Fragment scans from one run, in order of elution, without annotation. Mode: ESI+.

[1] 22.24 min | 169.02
strong (>30%): 141.02 153.95 168.97
medium (5-30%): 97.94
weak (<5%): 148.22 98.94

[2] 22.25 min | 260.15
strong (>30%): 146.93 144.94 172.92
medium (5-30%): 130.98 104.86 118.99 190.02 90.87 141.97 116.82 172.17
weak (<5%): 242.23 87.89 130.09

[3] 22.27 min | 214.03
strong (>30%): 144.14 214.13 186.03 196.05
medium (5-30%): 197.00 169.05 129.01 171.21 143.42 172.13 158.11 184.93 173.24 181.08 153.72
weak (<5%): 117.02 93.24 168.04

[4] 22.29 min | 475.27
strong (>30%): 287.17 286.15
medium (5-30%): 457.09 301.33 402.19 475.36 447.37
weak (<5%): 419.32 300.23

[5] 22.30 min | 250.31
strong (>30%): 250.03 149.94 151.00 149.01 168.10 141.92 232.19
medium (5-30%): 148.00 177.05 167.06 143.11 176.15 108.08 169.13 146.97 93.96 106.86 144.04 91.84 220.82 135.05 120.91

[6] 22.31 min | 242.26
strong (>30%): 172.03 186.14
medium (5-30%): 156.91 242.04 145.02 173.01 213.18 221.74 171.10 197.14 154.12 214.05 185.01 156.10
weak (<5%): 169.97 128.91 155.10 182.97 159.15 174.02 143.80

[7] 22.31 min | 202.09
strong (>30%): 131.94 146.00 202.13
medium (5-30%): 173.04 133.98 160.02 145.02 174.11 158.77 144.00 116.76 187.10 172.13 118.04 184.16 128.80
weak (<5%): 171.13 132.97 105.79 120.21

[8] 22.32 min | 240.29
strong (>30%): 184.01 240.16 170.01 183.07 94.96 211.07
medium (5-30%): 154.98 196.05 168.10 197.17 212.34 83.08 109.05 225.17 81.06 185.23 152.95 198.04 171.22
weak (<5%): 209.04 117.69 169.18

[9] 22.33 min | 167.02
strong (>30%): 152.05 67.82 56.90
medium (5-30%): 109.92 99.81 124.94 66.82 110.83 65.81 138.98 123.90 122.82 101.90 125.92 70.85 111.91
weak (<5%): 98.03

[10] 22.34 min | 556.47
strong (>30%): 282.07 472.26 363.10
medium (5-30%): 538.24 331.16 454.27 436.23 182.99 339.18 321.18 270.27 233.07 335.16 289.19 279.10 259.10 211.05 306.09 332.18 293.10 275.18 209.00

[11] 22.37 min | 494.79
strong (>30%): 476.42
medium (5-30%): 233.14 433.29 264.15 265.98 419.27 477.08 372.47 286.18 384.32 407.30 367.33 485.36 366.13 457.22 451.03 437.21 273.31 421.37 365.24 448.44 458.23

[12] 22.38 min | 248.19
strong (>30%): 148.96 141.98 165.96 147.08
medium (5-30%): 106.93 175.03 167.12 92.94 133.00 120.92 80.93 85.89 104.96 99.86 78.82 90.92
weak (<5%): 118.91 73.93 220.21 156.98

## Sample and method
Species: Echinacea purpurea
Mass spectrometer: LTQ XL
Material: root extract
Dataset: Analysis of botanicals and botanical supplements by LC-MS/MS-based molecular networking: approaches for annotating plant metabolites and authentication
